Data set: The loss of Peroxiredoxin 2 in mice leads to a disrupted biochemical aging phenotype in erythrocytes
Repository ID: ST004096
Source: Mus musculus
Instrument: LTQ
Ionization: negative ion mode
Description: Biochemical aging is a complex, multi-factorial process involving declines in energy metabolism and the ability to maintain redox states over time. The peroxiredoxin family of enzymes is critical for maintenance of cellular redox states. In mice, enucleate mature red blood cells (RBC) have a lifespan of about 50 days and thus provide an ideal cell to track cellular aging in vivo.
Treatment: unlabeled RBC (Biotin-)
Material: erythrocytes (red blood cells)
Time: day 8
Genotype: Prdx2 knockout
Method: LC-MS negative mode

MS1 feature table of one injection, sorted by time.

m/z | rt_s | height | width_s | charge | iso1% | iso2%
478.4 | 226 | 1.3e3 | 8 | - | - | -
313.6 | 226 | 1.1e3 | 7 | - | - | -
446.2 | 227 | 1.3e3 | 6 | - | - | -
363.1 | 227 | 1.3e3 | 2 | - | - | -
499.2 | 227 | 1.0e3 | 5 | - | - | -
381.1 | 227 | 1.0e3 | 4 | - | - | -
493.3 | 227 | 1.0e3 | 3 | - | - | -
432.8 | 228 | 1.3e3 | 5 | - | - | -
348.5 | 228 | 1.2e3 | 4 | - | - | -
580.4 | 228 | 1.1e3 | 2 | - | - | -
440.1 | 228 | 1.6e3 | 5 | - | - | -
295.2 | 228 | 1.4e3 | 6 | - | - | -
590.3 | 228 | 1.4e3 | 4 | 1 | 45 | -
494.2 | 228 | 1.3e3 | 3 | - | - | -
664.5 | 228 | 1.0e3 | 3 | - | - | -
301.1 | 228 | 2.4e3 | 4 | - | - | -
396.2 | 228 | 1.2e3 | 8 | - | - | -
500.3 | 228 | 1.2e3 | 4 | - | - | -
367.6 | 228 | 1.1e3 | 4 | - | - | -
633.9 | 228 | 1.1e3 | 3 | - | - | -
590.0 | 228 | 1.0e3 | 8 | 1 | 61 | -
626.6 | 228 | 1.0e3 | 2 | - | - | -
394.8 | 228 | 1.0e3 | 11 | - | - | -
302.2 | 228 | 1.0e3 | 6 | - | - | -
250.2 | 229 | 2.1e3 | 3 | - | - | -
345.0 | 229 | 1.5e3 | 4 | - | - | -
350.4 | 229 | 1.5e3 | 3 | - | - | -
235.1 | 229 | 1.4e3 | 3 | - | - | -
266.4 | 229 | 1.3e3 | 6 | - | - | -
501.2 | 229 | 1.1e3 | 4 | - | - | -
204.2 | 229 | 2.8e3 | 3 | - | - | -
328.6 | 229 | 1.9e3 | 19 | - | - | -
387.1 | 229 | 1.9e3 | 2 | - | - | -
273.1 | 229 | 1.4e3 | 8 | - | - | -
370.4 | 229 | 1.2e3 | 2 | - | - | -
549.1 | 229 | 1.1e3 | 4 | - | - | -
310.4 | 229 | 1.0e3 | 9 | - | - | -
281.2 | 230 | 1.4e4 | 2 | 1 | 23 | -
525.2 | 230 | 1.2e3 | 3 | - | - | -
497.0 | 230 | 1.1e3 | 3 | - | - | -
